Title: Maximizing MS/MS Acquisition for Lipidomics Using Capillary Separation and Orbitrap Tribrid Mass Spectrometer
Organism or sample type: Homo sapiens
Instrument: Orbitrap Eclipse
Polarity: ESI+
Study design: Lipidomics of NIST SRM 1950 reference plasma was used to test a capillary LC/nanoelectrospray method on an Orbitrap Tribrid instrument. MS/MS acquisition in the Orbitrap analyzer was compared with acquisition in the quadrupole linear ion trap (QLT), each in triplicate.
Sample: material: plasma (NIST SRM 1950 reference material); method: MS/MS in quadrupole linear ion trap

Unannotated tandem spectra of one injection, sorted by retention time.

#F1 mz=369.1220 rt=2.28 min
                ProductMz    relative abundance [%]
                 286.0660                       100
                 129.0251                        78
                 111.0550                        70
                  72.9611                        68
                 356.0280                        66
                  91.0130                        64
                 101.0631                        34
                 130.0450                        32
                 284.9120                        29
                 111.9950                        27
                 302.0471                        26
                  71.0470                        25
                 167.0000                        22
                 147.0180                        21
                  73.9790                        21
                  92.1291                        20
                 269.9120                        20
                 150.9510                        19
                 300.1550                        17
                 168.1530                        16
                 149.0250                        16
                 301.3221                        14
                 285.2830                        13
                 147.9921                        12
                  56.9760                        11
                 150.1170                        10
                 102.1040                        10
                 268.9520                         9
                 284.3400                         9
                  83.0321                         9
                 283.0670                         8
                 300.7960                         8
                 168.8551                         7
                 151.8491                         6
                 319.2431                         5
                 303.9991                         5

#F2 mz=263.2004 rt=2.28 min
                ProductMz    relative abundance [%]
                 121.0270                       100
                 135.0810                        87
                 216.8960                        80
                  80.9660                        56
                 136.9410                        55
                 147.0791                        54
                  70.9141                        51
                 122.9601                        51
                 107.1090                        50
                 133.1230                        48
                 119.0790                        47
                 245.0460                        45
                 161.9470                        44
                  57.0141                        42
                 162.8730                        39
                 192.9860                        36
                 248.2860                        36
                 219.1170                        35
                 151.1740                        33
                  58.9510                        33
                 113.0250                        33
                 144.9270                        29
                 179.1590                        29
                  78.9310                        28
                 160.8400                        27
                 166.8700                        26
                 235.0730                        25
                 105.0890                        25
                  84.9590                        24
                 138.8551                        24
                 146.0141                        22
                 130.9220                        22
                 189.8400                        21
                 206.0991                        21
                 159.9751                        21
                 165.0470                        20

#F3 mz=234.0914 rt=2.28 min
                ProductMz    relative abundance [%]
                 172.9500                       100
                 217.0690                        90
                 155.0190                        70
                 111.0000                        58
                 129.0031                        21
                  83.0480                        21
                 100.9770                        18
                 147.0210                        13
                  54.9880                        12
                  89.0420                        12
                 206.0660                        11
                 216.2020                        10
                 199.2271                         9
                  98.9960                         5
                  93.0690                         5
                  71.0690                         4
                  59.0061                         4
                 198.8920                         3
                  56.9170                         3
                 204.0380                         3

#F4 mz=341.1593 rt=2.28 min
                ProductMz    relative abundance [%]
                  72.9570                       100
                  91.1060                        95
                  99.0810                        85
                 325.9380                        64
                  73.9970                        35
                  92.0930                        24
                  84.9561                        18
                 307.1510                        15
                  54.9040                        13
                 288.8930                        12
                  56.9861                        12
                 100.0680                        10
                 324.1060                        10
                  80.8891                         9
                 251.8981                         8
                 270.1581                         8
                  71.1040                         7
                 300.1200                         7
                  68.9450                         6
                 296.3150                         6
                 226.0891                         6
                 253.1870                         6
                 122.0671                         6
                 158.8090                         6
                  83.0410                         5
                 177.1880                         5
                 189.9301                         5
                 186.9880                         5
                 324.7010                         5
                 265.9260                         5
                 211.0921                         5
                 261.1681                         5
                 221.0311                         4
                 131.0391                         4
                 301.2830                         4
                 133.8810                         4

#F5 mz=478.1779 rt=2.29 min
                ProductMz    relative abundance [%]
                 371.1771                       100
                 300.9980                        76
                 223.1580                        60
                 149.0010                        58
                 166.9990                        58
                 239.1560                        57
                 241.0450                        56
                 225.0331                        54
                 297.1131                        52
                 227.0530                        42
                 299.0990                        40
                 221.0900                        37
                 226.0410                        31
                 295.0730                        24
                 221.9910                        23
                 240.0980                        21
                 296.1610                        21
                  73.0591                        20
                 355.0240                        19
                 299.9390                        19
                 150.9590                        18
                 149.9360                        12
                 370.2650                        12
                 168.9570                        12
                 167.9780                        12
                 315.3210                         9
                  75.0840                         8
                 282.8470                         8
                 356.9350                         8
                 284.9781                         7
                 280.8480                         6
                 283.2480                         6
                  91.0130                         6
                 228.9150                         6
                 313.0990                         6
                 314.9430                         5

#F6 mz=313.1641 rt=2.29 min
                ProductMz    relative abundance [%]
                  90.9990                       100
                 225.0910                        89
                  54.9611                        72
                  91.9530                        59
                 149.0270                        48
                  81.0691                        42
                 149.9621                        34
                  98.9940                         9
                 225.9840                         7
                  78.9280                         6
                 153.0930                         4
                  56.9450                         3

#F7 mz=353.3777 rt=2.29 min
                ProductMz    relative abundance [%]
                  56.9780                       100
                  99.0280                        72
                 111.0211                        61
                  99.9940                        42
                  83.0821                        39
                 235.2600                        39
                  70.9400                        28
                  68.8911                        27
                 325.2990                        23
                 211.0281                        21
                 277.1351                        20
                 293.2650                        20
                 230.0771                        19
                 209.1940                        17
                 139.0250                        17
                 192.1371                        17
                 194.1400                        16
                 165.9220                        15
                 127.0060                        15
                 133.0261                        15
                 191.0210                        14
                 183.1170                        14
                 262.0481                        13
                 226.2370                        13
                  93.0940                        12
                 335.0790                        12
                 101.0951                        11
                 177.0320                        10
                 252.8510                         9
                 224.9120                         9
                 221.0340                         9
                 102.0020                         8
                 291.2170                         8
                 143.0070                         8
                 239.1440                         7
                 225.2720                         7

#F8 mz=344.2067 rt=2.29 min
                ProductMz    relative abundance [%]
                 327.0280                       100
                  91.0340                        44
                 309.0731                        40
                  98.9250                        38
                 163.0910                        37
                 326.2630                        34
                 104.9840                        31
                 153.0400                        30
                  85.9321                        29
                 291.1031                        27
                 298.0320                        27
                  88.9451                        27
                  57.0231                        25
                 115.1360                        25
                 148.9850                        23
                 113.0450                        23
                 163.9941                        23
                 100.9260                        21
                  95.0570                        21
                 123.0080                        21
                 282.1710                        21
                 120.9630                        20
                 109.1090                        19
                 174.9280                        19
                 270.0530                        19
                 209.0800                        19
                  87.9920                        18
                  82.9590                        17
                 203.1460                        17
                 327.3420                        16
                  70.9890                        15
                  93.0000                        15
                  84.9370                        15
                 177.1360                        14
                 197.9031                        14
                 281.1910                        14

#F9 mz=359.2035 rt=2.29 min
                ProductMz    relative abundance [%]
                  99.0120                       100
                 100.0190                        39
                 270.0861                        20
                  54.9870                        11
                 269.1481                         8
                 177.1660                         7
                  90.9721                         7
                 341.1080                         7
                  73.0290                         6
                 238.1010                         5
                 137.1531                         4
                  81.0181                         4

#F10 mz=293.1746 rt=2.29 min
                ProductMz    relative abundance [%]
                 101.0191                       100
                 171.0930                        50
                 156.9570                        47
                 160.9890                        40
                 238.1411                        38
                  57.0150                        26
                 163.9681                        26
                 221.0521                        25
                 101.9530                        23
                 266.0510                        19
                 203.0861                        18
                  82.9900                        17
                 153.1371                        17
                 236.9080                        17
                 277.3201                        16
                  87.0680                        16
                 149.1361                        16
                 164.9200                        16
                  70.9730                        12
                 276.2940                        12
                 195.0311                        11
                 220.0380                        10
                  96.0481                        10
                 218.1390                        10
                 275.9030                        10
                  69.0040                         9
                 202.0780                         9
                 173.9791                         9
                 248.2150                         9
                  58.8930                         9
                 135.1531                         9
                  98.0280                         8
                 117.0331                         8
                 212.8460                         8
                 248.8261                         8
                 199.7761                         8

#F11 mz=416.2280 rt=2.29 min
                ProductMz    relative abundance [%]
                 118.9850                       100
                 120.1241                        53
                 346.0680                        16
                 129.0410                        12
                 344.8720                        11
                 397.7420                         6
                 345.2101                         6
                  72.9741                         5
                 103.9721                         5
                 109.1151                         4
                  73.9990                         4
                 158.9941                         3
                  98.8790                         3

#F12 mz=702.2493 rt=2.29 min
                ProductMz    relative abundance [%]
                 297.0190                       100
                 239.0981                        94
                 241.9011                        86
                 241.0571                        71
                 226.9450                        56
                 621.1130                        53
                 301.1830                        47
                 228.0070                        45
                 298.9830                        44
                 684.6730                        41
                 607.6570                        39
                 224.9100                        39
                 564.1180                        39
                 221.1160                        35
                 369.1121                        34
                  74.9410                        33
                 223.7460                        31
                 167.0130                        31
                 222.2341                        29
                 300.8630                        27
                 150.0230                        26
                 130.8350                        26
                 619.8151                        25
                 450.2530                        23
                 429.2980                        22
                 282.7650                        22
                 149.1240                        21
                 475.1031                        21
                 636.2900                        21
                 313.8100                        20
                 360.8790                        20
                 446.8851                        20
                 616.7840                        19
                 242.2931                        18
                 295.1310                        18
                 387.9370                        18

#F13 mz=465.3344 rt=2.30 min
                ProductMz    relative abundance [%]
                 362.0960                       100
                 432.1040                        50
                 361.1440                        31
                 360.1030                        28
                 448.0630                        22
                  91.0410                        15
                 437.0701                        14
                 223.9811                        13
                 335.1350                        12
                 360.6750                        11
                  91.9870                         9
                 224.8301                         8
                 148.8430                         8
                 225.1410                         8
                 243.0420                         7
                 286.9550                         7
                 447.1210                         7
                 430.0340                         7
                 355.9501                         6
                 172.2080                         6
                 345.3760                         6
                  98.1081                         5
                 362.8480                         5
                 407.1740                         5
                 217.2390                         5
                 435.2720                         5
                  57.0340                         4
                 260.7090                         4
                 140.8410                         4
                 373.2261                         4
                 231.0450                         4
                 404.8570                         4
                 176.0440                         4
                 428.8770                         3
                 420.0110                         3
                 288.9651                         3

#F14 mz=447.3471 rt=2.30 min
                ProductMz    relative abundance [%]
                 148.9700                       100
                 149.9640                        48
                  71.0780                        39
                 361.0790                        37
                  91.0750                        33
                 361.8420                        28
                 362.2491                        28
                  85.0750                        21
                  99.0621                        20
                  99.9791                        15
                 150.9220                        15
                  73.0530                        14
                 167.9410                        13
                 133.0900                        12
                  74.0560                        12
                 226.0381                        11
                  85.8801                        11
                 348.7000                        10
                 119.8970                         8
                 359.9710                         8
                 166.8340                         7
                 415.9650                         7
                 343.2400                         7
                 227.1980                         7
                 423.1330                         6
                 307.0640                         6
                 224.0500                         6
                  72.0390                         6
                 344.0960                         6
                 360.3260                         5
                 303.2161                         5
                 226.8800                         5
                 223.2281                         5
                 270.0470                         5
                 430.4360                         5
                 234.1611                         4

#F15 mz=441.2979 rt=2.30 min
                ProductMz    relative abundance [%]
                  99.0270                       100
                 352.1150                        40

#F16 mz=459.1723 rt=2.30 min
                ProductMz    relative abundance [%]
                 225.0380                       100
                 240.1380                        72
                 149.1230                        72
                 299.1380                        68
                 239.0940                        60
                 167.0110                        55
                 225.9250                        50
                 300.1630                        49
                 222.0720                        42
                 168.0020                        32
                 221.0960                        30
                 149.9440                        19
                 282.0610                        18
                 280.9810                        17
                 299.7760                        16
                  73.0361                        15
                  90.9521                        14
                 285.8900                        11
                 296.0420                        11
                 226.9130                         8
                 369.9231                         7
                 432.2700                         7
                 369.0461                         7
                 301.2901                         7
                 295.0970                         7
                 308.7491                         6
                 313.2691                         6
                 344.2021                         5
                 348.2700                         5
                 131.1170                         5
                 402.3871                         5
                 224.2350                         5
                 209.8760                         5
                 313.9390                         5
                 344.7870                         4
                 227.9220                         4

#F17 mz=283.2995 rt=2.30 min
                ProductMz    relative abundance [%]
                 142.0401                       100
                  88.0721                        36
                  54.9301                        11

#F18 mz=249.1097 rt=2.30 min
                ProductMz    relative abundance [%]
                 193.0600                       100
                 161.0450                        92
                 118.0380                        75
                  57.0000                        64
                 123.0150                        42
                 133.1580                        39
                  58.9250                        37
                  86.0250                        24
                  95.0240                        23
                  80.9200                        21
                 189.1491                        21
                 159.0920                        21
                 137.0290                        20
                 207.0461                        20
                  68.9911                        19
                 160.0080                        18
                 213.0020                        17
                 231.0401                        17
                 121.0180                        16
                 148.9430                        15
                  97.0830                        14
                  93.0531                        14
                 104.9901                        14
                 131.0900                        13
                  71.0170                        13
                 171.1320                        12
                  54.9090                        11
                 163.0610                        11
                 145.0900                        11
                 203.1440                        10
                 172.9911                        10
                 135.0120                        10
                  67.0650                         9
                 190.9910                         9
                 118.9111                         9
                 152.8660                         9

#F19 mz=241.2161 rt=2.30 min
                ProductMz    relative abundance [%]
                 196.9780                       100
                 157.0090                        41
                  85.9861                        32
                 195.1711                        28
                 105.0780                        27
                 214.9361                        27
                 212.8100                        26
                 223.0470                        26
                  54.9020                        25
                 158.9830                        25
                  69.0371                        24
                  56.9740                        22
                  81.0630                        19
                  83.0031                        17
                 181.0680                        15
                 125.1651                        15
                 107.0630                        14
                 135.1401                        14
                 173.0680                        13
                  84.9720                        13
                 121.0081                        12
                 174.9020                        12
                  71.0190                        11
                  91.1200                        11
                 153.0480                        10
                 185.1431                        10
                 213.2551                         9
                 123.0020                         9
                 129.0911                         9
                 111.1530                         8
                 199.0480                         8
                  72.9930                         7
                 114.0291                         7
                 140.9500                         7
                 175.2101                         7
                 176.9300                         7

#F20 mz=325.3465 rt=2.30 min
                ProductMz    relative abundance [%]
                  56.9931                       100
                  71.0160                        51
                  86.0280                        48
                  85.1080                        40
                  83.0700                        39
                 110.8730                        38
                  69.0710                        24
                 289.3281                        24
                  95.0920                        22
                  97.0670                        20
                 199.1461                        20
                 133.0171                        20
                 149.1260                        19
                 226.9991                        19
                 163.1020                        19
                  54.9560                        19
                 109.0231                        18
                 307.3450                        18
                  58.9901                        17
                 177.0470                        17
                 237.1190                        17
                 118.9100                        17
                 125.1350                        16
                 121.1580                        16
                 220.8771                        15
                 226.2870                        15
                 179.1600                        14
                 191.1291                        14
                 257.9531                        13
                 146.9161                        13
                 225.2491                        12
                 251.9410                        12
                 265.3080                        12
                 197.0930                        11
                 134.9850                        11
                 204.9410                        11

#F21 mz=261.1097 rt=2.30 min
                ProductMz    relative abundance [%]
                 243.1300                       100
                 187.1170                        99
                 133.0371                        72
                 159.8950                        64
                 108.9420                        51
                 107.0390                        44
                  94.9910                        43
                 191.1750                        41
                  56.9090                        38
                 201.0771                        37
                 175.1321                        32
                 205.1590                        30
                  99.1011                        30
                 158.9400                        29
                 177.0250                        28
                 173.2190                        27
                 118.9850                        26
                 170.9000                        26
                 172.8260                        24
                 103.0351                        24
                 149.0590                        24
                  91.0591                        23
                  93.0680                        23
                 151.9771                        23
                 113.8400                        22
                 242.7430                        22
                  81.0090                        21
                 218.8760                        19
                 162.9291                        19
                 122.9020                        19
                 188.0241                        18
                 155.0100                        18
                 136.8390                        18
                  85.9400                        17
                 125.1350                        17
                 215.7750                        17

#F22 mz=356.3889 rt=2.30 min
                ProductMz    relative abundance [%]
                 286.0380                       100
                  73.0220                        89
                  91.0140                        55
                  57.0120                        35
                 269.8611                        25
                 284.9431                        23
                 248.9520                        23
                  73.9950                        21
                  88.0430                        16
                  92.0060                        15
                  99.0351                        15
                 161.0750                        14
                  85.0180                        14
                 211.1390                        14
                 249.2820                        13
                 201.1091                        12
                 100.1100                        10
                 207.1601                         9
                 111.0700                         9
                 321.2930                         8
                  71.0250                         7
                 226.9060                         7
                 235.9790                         7
                 121.0821                         6
                 284.0910                         6
                 338.0440                         6
                 231.1270                         6
                 133.0201                         6
                 169.1010                         6
                 302.0101                         6
                  89.0120                         6
                 261.3180                         6
                 157.9940                         6
                 303.0380                         6
                  83.0400                         6
                  68.9510                         6

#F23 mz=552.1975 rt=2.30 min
                ProductMz    relative abundance [%]
                 239.0780                       100
                 221.0920                        70
                 241.0511                        60
                 240.0400                        50
                 223.0920                        46
                 224.9980                        45
                 371.0551                        39
                 297.0511                        37
                 227.0670                        34
                 300.9530                        32
                 298.9701                        30
                 222.0500                        30
                 149.0010                        29
                 167.1220                        26
                 295.1371                        22
                 225.9361                        22
                 370.1241                        14
                 150.9841                        13
                 300.0710                        13
                 354.9500                        12
                  73.0311                        10
                 369.2431                        10
                 228.8931                         9
                 283.1810                         9
                 296.0740                         9
                 168.9190                         8
                  90.9030                         8
                 314.9240                         8
                 368.8270                         7
                 149.9251                         7
                 285.0190                         6
                 299.3380                         6
                 356.9150                         5
                 357.2950                         5
                 167.9431                         4
                 361.2191                         4

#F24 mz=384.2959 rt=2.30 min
                ProductMz    relative abundance [%]
                  58.9730                       100
                  56.9930                        33
                 117.0660                        26
                 110.9261                        21
                 322.2140                        17
                  70.9250                        17
                  84.9920                        16
                 123.0980                        16
                 327.8040                        15
                 366.1290                        13
                 130.0101                        12
                 175.1410                        12
                 268.2710                        11
                  83.0370                        11
                 302.1301                        11
                 226.9450                        11
                  94.9810                        10
                 157.1990                        10
                 263.3150                        10
                 276.2801                        10
                 321.0921                         9
                 100.1151                         9
                 279.2220                         9
                 128.9990                         8
                  88.8620                         8
                 267.8940                         8
                 236.0300                         7
                 140.9481                         7
                 153.9990                         7
                 217.0000                         7
                 349.2640                         7
                 154.9021                         7
                 226.1300                         7
                 244.0590                         6
                  59.9810                         6
                 202.1360                         6

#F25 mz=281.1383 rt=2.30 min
                ProductMz    relative abundance [%]
                 264.9520                       100
                 266.8330                        92
                  73.0530                        92
                 267.2190                        82
                  91.0770                        81
                  56.9831                        63
                 150.9830                        48
                 149.9940                        38
                 121.0160                        36
                 109.0470                        34
                 225.1011                        31
                  95.1120                        26
                  81.0440                        22
                 148.9691                        22
                 179.1490                        19
                 235.1880                        18
                  69.0180                        17
                  70.9340                        16
                 153.0331                        15
                  99.1060                        15
                 268.9990                        14
                 105.0550                        13
                 221.1940                        13
                 262.9650                        13
                 239.0261                        12
                 194.9241                        12
                 137.1251                        12
                  85.0911                        12
                 158.9890                        12
                 209.0340                        12
                 123.0270                        11
                 126.9990                        11
                 145.0481                        10
                 228.9211                         9
                 240.1240                         9
                 244.9610                         9

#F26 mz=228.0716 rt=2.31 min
                ProductMz    relative abundance [%]
                  54.9751                       100
                  83.0920                        55
                  55.9360                        49
                  84.0570                        46
                  59.9771                        43
                 109.0240                        35
                  56.9220                        32
                  72.9780                        29
                  87.9211                        27
                  81.0720                        24
                 200.1140                        22
                 209.9911                        19
                  97.0880                        16
                  74.0431                        15
                 123.0810                        14
                  93.0701                        12
                 124.1431                        11
                 172.1651                         9
                  71.0190                         9
                 120.9840                         9
                  66.9200                         8
                 143.8240                         7
                  84.9121                         7
                  69.0770                         7
                 133.0520                         6
                 108.0661                         6
                 150.9791                         6
                 163.8431                         6
                 104.9310                         6
                 135.0140                         5
                 154.0190                         5
                 170.0830                         5
                 114.0620                         4
                 178.8950                         4
                 150.0960                         4
                 146.0130                         4

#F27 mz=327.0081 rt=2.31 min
                ProductMz    relative abundance [%]
                 239.0500                       100
                 221.0850                        65
                  98.9320                        29
                 225.0101                        22
                  90.9840                        12
                 238.2910                         6
                 154.0240                         6
                  72.9430                         5
                 227.1790                         5
                 111.0900                         5
                  56.9861                         4
                 230.1140                         4
                 252.1081                         4
                 251.1400                         4
                 234.0710                         4
                 310.2990                         4
                 185.0061                         3

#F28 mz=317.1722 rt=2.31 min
                ProductMz    relative abundance [%]
                 256.9860                       100
                 121.0050                        90
                 111.0480                        87
                  56.9840                        83
                 271.0980                        79
                  97.0431                        75
                 298.9040                        74
                  81.0751                        74
                  55.0010                        71
                 299.2860                        70
                 119.0380                        67
                 177.0610                        64
                 109.1000                        64
                  82.9150                        64
                 124.8431                        61
                  85.0220                        60
                 123.0470                        58
                 153.1451                        57
                 187.0880                        55
                  96.0231                        54
                 214.1870                        53
                 229.1501                        53
                 113.0960                        52
                 165.0040                        49
                 146.9580                        47
                 199.2381                        45
                 260.9990                        42
                 149.0880                        42
                 226.9540                        42
                 201.0680                        41
                 213.1250                        40
                  72.8840                        40
                 172.8720                        40
                 143.0170                        39
                 240.9230                        38
                 233.0500                        38

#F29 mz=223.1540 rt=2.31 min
                ProductMz    relative abundance [%]
                 149.0040                       100
                  91.0041                        21
                  73.0121                        16
                  93.0470                        10
                  75.0090                         8
                 177.0680                         7
                 209.0580                         7
                 121.0240                         5
                 123.1550                         4
                 205.1560                         4
                 135.1030                         3

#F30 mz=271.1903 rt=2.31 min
                ProductMz    relative abundance [%]
                  56.9880                       100
                 229.1960                        95
                  69.0131                        76
                  88.0700                        73
                 253.2230                        71
                  54.9451                        69
                  80.9751                        68
                  82.9581                        67
                 141.9500                        67
                 111.1060                        61
                  98.9571                        61
                  95.1230                        54
                  71.0390                        45
                 100.9010                        45
                 228.8340                        45
                 149.1381                        42
                 121.0531                        39
                 104.9611                        37
                 201.1861                        35
                 119.1091                        32
                  97.0970                        32
                 135.1400                        30
                 159.0761                        28
                 144.9440                        27
                 211.0770                        27
                 136.9890                        26
                 151.0051                        26
                 196.9420                        26
                 239.1111                        26
                 106.9200                        24
                 157.9541                        23
                 208.0041                        22
                  64.9381                        22
                 200.2510                        22
                 100.0371                        21
                 215.0220                        20

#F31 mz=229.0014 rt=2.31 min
                ProductMz    relative abundance [%]
                 108.0850                       100
                 109.0410                        97
                 100.1161                        54
                 148.0091                        51
                 201.8140                        48
                 101.0090                        43
                 202.1880                        41
                 183.8790                        38
                 130.1140                        37
                 115.1211                        37
                  54.9410                        29
                  96.0930                        26
                  84.8920                        25
                 154.9041                        24
                 155.9391                        22
                  88.0770                        21
                  71.9710                        21
                 186.0270                        20
                  93.9830                        19
                 149.0310                        18
                 174.1551                        18
                 212.0741                        18
                  85.9670                        15
                 177.1150                        15
                 121.1201                        15
                  84.0190                        15
                  90.9671                        14
                  69.9340                        14
                  68.9760                        13
                  43.9920                        13
                 119.9860                        13
                 122.1341                        12
                  92.9991                        11
                 215.1391                        11
                 115.9561                        11
                 112.9140                        11

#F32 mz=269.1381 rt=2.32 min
                ProductMz    relative abundance [%]
                  99.0410                       100
                  99.9981                        42
                  57.0370                        33
                  70.9861                        20
                 158.0420                        19
                  81.0460                        11
                 165.1900                         9
                  83.0080                         8
                  55.9810                         8
                  95.0190                         7
                  88.0321                         7
                 102.1210                         7
                 197.0320                         7
                  68.9840                         7
                  67.9680                         6
                 241.8890                         6
                 253.2730                         6
                  85.1150                         6
                 175.0270                         5
                 135.0100                         5
                 213.9051                         5
                 183.1501                         5
                 212.0450                         4
                 152.8620                         4
                  93.0791                         4
                 116.9350                         4
                  82.0560                         4
                 228.2020                         4
                 252.0820                         4
                 188.2060                         4
                 133.0700                         4
                 195.9780                         3
                 128.8940                         3
                 103.0770                         3
                 121.1511                         3

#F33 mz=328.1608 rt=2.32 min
                ProductMz    relative abundance [%]
                 239.0211                       100
                 221.0700                        77
                 225.0380                        39
                  99.0370                        19
                  91.0110                         9
                 227.0330                         8
                 233.9150                         7
                  73.0030                         6
                 252.2030                         5
                 238.0210                         4
                 232.9680                         4
                 153.9300                         4
                 166.9950                         3
                  57.0290                         3
                  95.0190                         3
                 311.3031                         3

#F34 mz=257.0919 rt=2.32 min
                ProductMz    relative abundance [%]
                 108.0410                       100
                 136.0260                        69
                  56.9331                        48
                 121.9930                        31
                 142.0551                        22
                  80.9740                        19
                  54.9341                        17
                  70.9921                        16
                  69.0311                        15
                 239.0910                        13
                 159.0540                        12
                 109.1070                        12
                  95.0820                        12
                 201.1880                        12
                 183.2000                        11
                  97.0441                        11
                  83.0360                        11
                 131.1210                        10
                 139.0721                        10
                 121.0910                        10
                 173.1290                         9
                 141.0421                         9
                 187.0570                         9
                 215.1820                         9
                 156.9440                         8
                  85.0511                         8
                  79.9550                         8
                 210.8900                         8
                  88.0360                         8
                 155.0571                         8
                  91.0630                         8
                 135.0851                         7
                 137.1061                         7
                 196.9920                         6
                 161.1730                         6
                 151.1391                         6

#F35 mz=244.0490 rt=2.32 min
                ProductMz    relative abundance [%]
                  83.1070                       100
                  54.9671                        89
                 159.9350                        36
                  73.0100                        23
                 216.0621                        14
                  84.8660                        13
                 112.0240                        10
                 129.8421                         7
                 225.9910                         7
                 161.9781                         6
                 141.9880                         5
                  57.9571                         5
                 131.9460                         5
                 169.8360                         5
                 157.9740                         4
                 121.0570                         4
                 100.1010                         3
                 180.1371                         3
                 214.0491                         3

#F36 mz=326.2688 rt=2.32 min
                ProductMz    relative abundance [%]
                  58.8871                       100
                  89.0180                        42
                 121.1621                        31
                  56.9321                        26
                  88.1230                        26
                 183.0370                        24
                  85.0410                        22
                  95.0760                        20
                 165.0090                        15
                  71.0570                        12
                 266.1360                        12
                 111.1021                        11
                  82.8961                        11
                 308.3130                         9
                 175.1190                         6
                 193.1650                         6
                 248.2641                         6
                 207.1821                         5
                 213.9591                         5
                 125.0371                         5
                  96.9051                         5
                 294.3501                         5
                 233.2340                         5
                  90.9351                         5
                 264.0771                         4
                 110.1380                         4
                 160.0980                         4
                 134.9900                         4
                 272.9240                         4
                 203.0750                         3
                  92.9461                         3
                 179.1070                         3
                 291.2680                         3

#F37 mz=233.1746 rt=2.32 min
                ProductMz    relative abundance [%]
                  56.9501                       100
                 145.0710                        63
                 159.0710                        43
                  58.8950                        38
                 174.9971                        38
                 191.0410                        37
                  95.0310                        35
                  92.9831                        34
                  70.9871                        32
                 215.1480                        31
                 219.1761                        31
                  81.0470                        29
                  79.0370                        28
                 119.0240                        27
                 134.9571                        26
                 172.9991                        26
                 109.0671                        25
                  99.9771                        25
                 161.1070                        24
                 133.1371                        24
                 163.0150                        22
                 149.0810                        22
                 104.9190                        21
                  69.0130                        21
                  54.9410                        20
                 167.9320                        19
                 107.0411                        18
                 129.9971                        16
                  99.1271                        14
                 147.1761                        14
                 187.1061                        14
                 177.1620                        13
                  42.9620                        13
                 157.0170                        12
                 131.1591                        11
                 220.9081                        11

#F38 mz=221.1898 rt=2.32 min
                ProductMz    relative abundance [%]
                  91.0721                       100
                  72.9761                        85
                  95.0090                        16
                 142.9480                         6
                 161.1630                         5
                 105.0870                         4
                 179.0530                         4
                  77.0130                         4
                 207.0040                         3
                  80.9931                         3

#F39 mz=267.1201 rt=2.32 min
                ProductMz    relative abundance [%]
                 109.0530                       100
                 123.0260                        97
                  98.8580                        96
                  84.9850                        95
                 249.2520                        92
                  56.9860                        91
                  95.0260                        76
                  81.0210                        67
                 148.9661                        65
                 124.9710                        63
                  71.0271                        51
                 231.0161                        48
                 248.8980                        47
                 221.1171                        47
                 208.9960                        46
                 107.0741                        43
                 132.9691                        43
                 119.0971                        43
                 105.0060                        43
                  93.0471                        42
                  83.0980                        41
                 165.1650                        40
                 191.1291                        39
                  68.9841                        38
                  97.0761                        35
                 113.1161                        31
                 189.1021                        28
                 207.0900                        28
                 147.0391                        28
                  54.9390                        26
                 225.1821                        25
                 157.1051                        25
                 239.1201                        23
                 243.8500                        23
                 111.0300                        22
                  90.9091                        21

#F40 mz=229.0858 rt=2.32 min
                ProductMz    relative abundance [%]
                 100.0920                       100
                 108.0310                        37
                  69.0441                        14
                  54.9800                         7
                 115.1090                         6
                  88.0940                         5
                 151.0470                         4
                  83.0690                         3
                 211.1380                         3
